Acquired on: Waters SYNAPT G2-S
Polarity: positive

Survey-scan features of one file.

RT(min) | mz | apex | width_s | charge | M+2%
6.45 | 249.148 | 8.5e2 | 42 | - | -
6.45 | 257.191 | 8.1e2 | 41 | - | -
6.45 | 141.018 | 5.8e2 | 54 | - | -
6.53 | 189.090 | 2.1e3 | 51 | - | -
6.53 | 237.185 | 1.6e3 | 20 | - | -
6.53 | 263.162 | 1.6e3 | 58 | - | -
6.53 | 161.060 | 1.4e3 | 41 | - | -
6.53 | 177.128 | 1.3e3 | 71 | - | -
6.53 | 275.200 | 1.1e3 | 42 | - | -
6.53 | 135.081 | 9.8e2 | 69 | - | -
6.53 | 277.178 | 8.0e2 | 20 | - | -
6.53 | 233.153 | 7.2e2 | 54 | - | -
6.59 | 511.249 | 2.1e3 | 17 | - | -
6.59 | 553.260 | 1.7e3 | 24 | - | -
6.59 | 135.117 | 1.5e3 | 53 | - | -
6.59 | 531.257 | 1.3e3 | 29 | - | -
6.59 | 517.239 | 9.6e2 | 37 | - | -
6.59 | 415.229 | 7.7e2 | 24 | - | -
6.59 | 414.269 | 6.8e2 | 94 | - | -
6.67 | 289.179 | 2.1e3 | 16 | - | -
6.67 | 307.189 | 1.8e3 | 20 | - | -
6.67 | 189.164 | 1.8e3 | 20 | - | -
6.67 | 595.346 | 1.5e3 | 21 | - | -
6.67 | 539.281 | 1.2e3 | 24 | - | -
6.67 | 521.270 | 1.1e3 | 41 | - | -
6.67 | 305.173 | 1.1e3 | 34 | - | -
6.67 | 309.166 | 8.9e2 | 54 | - | -
6.67 | 249.185 | 8.4e2 | 49 | - | -
6.73 | 175.112 | 2.0e3 | 17 | - | -
6.73 | 211.148 | 1.9e3 | 41 | - | -
6.73 | 207.137 | 1.8e3 | 16 | - | -
6.73 | 185.132 | 1.8e3 | 25 | - | -
6.73 | 371.257 | 1.6e3 | 17 | - | -
6.73 | 221.154 | 1.6e3 | 66 | - | -
6.73 | 175.148 | 1.6e3 | 66 | - | -
6.73 | 393.223 | 1.4e3 | 37 | - | -
6.73 | 303.157 | 1.4e3 | 46 | - | -
6.73 | 273.184 | 1.3e3 | 29 | - | -
6.73 | 345.168 | 1.1e3 | 33 | - | -
6.73 | 291.157 | 1.0e3 | 32 | - | -
6.73 | 137.133 | 1.0e3 | 34 | - | -
6.73 | 395.240 | 9.5e2 | 37 | - | -
6.73 | 409.220 | 8.8e2 | 41 | - | -
6.73 | 375.214 | 7.5e2 | 29 | - | -
6.73 | 221.117 | 7.1e2 | 44 | - | -
6.79 | 161.133 | 2.1e3 | 29 | - | -
6.79 | 203.143 | 1.9e3 | 71 | - | -
6.79 | 213.147 | 1.8e3 | 24 | - | -
6.79 | 339.268 | 1.6e3 | 24 | - | -
6.79 | 463.192 | 1.4e3 | 37 | - | -
6.79 | 179.143 | 1.3e3 | 29 | - | -
6.79 | 347.184 | 6.9e2 | 46 | - | -
6.79 | 126.971 | 5.3e2 | 32 | - | -
6.87 | 323.182 | 1.5e3 | 71 | - | -
6.87 | 443.224 | 1.5e3 | 17 | - | -
6.87 | 265.179 | 1.4e3 | 46 | - | -
6.87 | 541.296 | 1.0e3 | 25 | - | -
6.87 | 425.215 | 1.0e3 | 46 | - | -
6.87 | 819.139 | 5.2e2 | 22 | - | -
6.93 | 243.210 | 1.8e3 | 29 | - | -
6.93 | 519.254 | 1.5e3 | 49 | - | -
6.93 | 377.230 | 1.1e3 | 44 | - | -
6.93 | 337.199 | 7.5e2 | 36 | - | -
6.93 | 309.205 | 6.9e2 | 49 | - | -
7.01 | 523.250 | 2.0e3 | 28 | - | -
7.01 | 217.121 | 1.8e3 | 53 | - | -
7.01 | 479.225 | 1.6e3 | 29 | - | -
7.01 | 497.233 | 1.0e3 | 29 | - | -
7.07 | 479.271 | 1.4e3 | 45 | - | -
7.07 | 331.188 | 5.9e2 | 28 | - | -
7.07 | 267.157 | 4.8e2 | 20 | - | -
7.07 | 633.357 | 4.2e2 | 40 | - | -
7.07 | 195.088 | 4.1e2 | 65 | - | -
7.15 | 631.344 | 1.9e3 | 20 | - | -
7.15 | 366.263 | 1.8e3 | 12 | - | -
7.15 | 467.223 | 1.6e3 | 45 | - | -
7.15 | 493.235 | 1.1e3 | 20 | - | -
7.15 | 555.312 | 9.0e2 | 12 | - | -
7.15 | 287.127 | 7.5e2 | 33 | - | -
7.15 | 471.256 | 6.2e2 | 25 | - | -
7.15 | 319.226 | 6.2e2 | 28 | - | -
7.15 | 323.146 | 6.1e2 | 17 | - | -
7.15 | 527.318 | 6.0e2 | 33 | - | -
7.21 | 635.372 | 1.8e3 | 20 | - | -
7.21 | 523.287 | 1.6e3 | 32 | - | -
7.21 | 481.206 | 1.1e3 | 32 | - | -
7.21 | 469.240 | 8.9e2 | 37 | - | -
7.21 | 439.229 | 4.6e2 | 33 | - | -
7.21 | 143.959 | 3.7e2 | 20 | - | -
7.26 | 419.164 | 8.9e2 | 16 | - | -
7.26 | 279.232 | 8.6e2 | 25 | - | -
7.26 | 457.274 | 5.1e2 | 20 | - | -
7.26 | 455.261 | 4.7e2 | 32 | - | -
7.26 | 214.917 | 4.7e2 | 57 | - | -
7.26 | 201.957 | 3.9e2 | 35 | - | -
7.26 | 303.230 | 3.3e2 | 36 | - | -
7.34 | 281.185 | 1.1e3 | 20 | - | -
7.34 | 112.967 | 4.3e2 | 56 | - | -
7.34 | 297.182 | 4.1e2 | 24 | - | -
7.34 | 220.934 | 3.5e2 | 49 | - | -
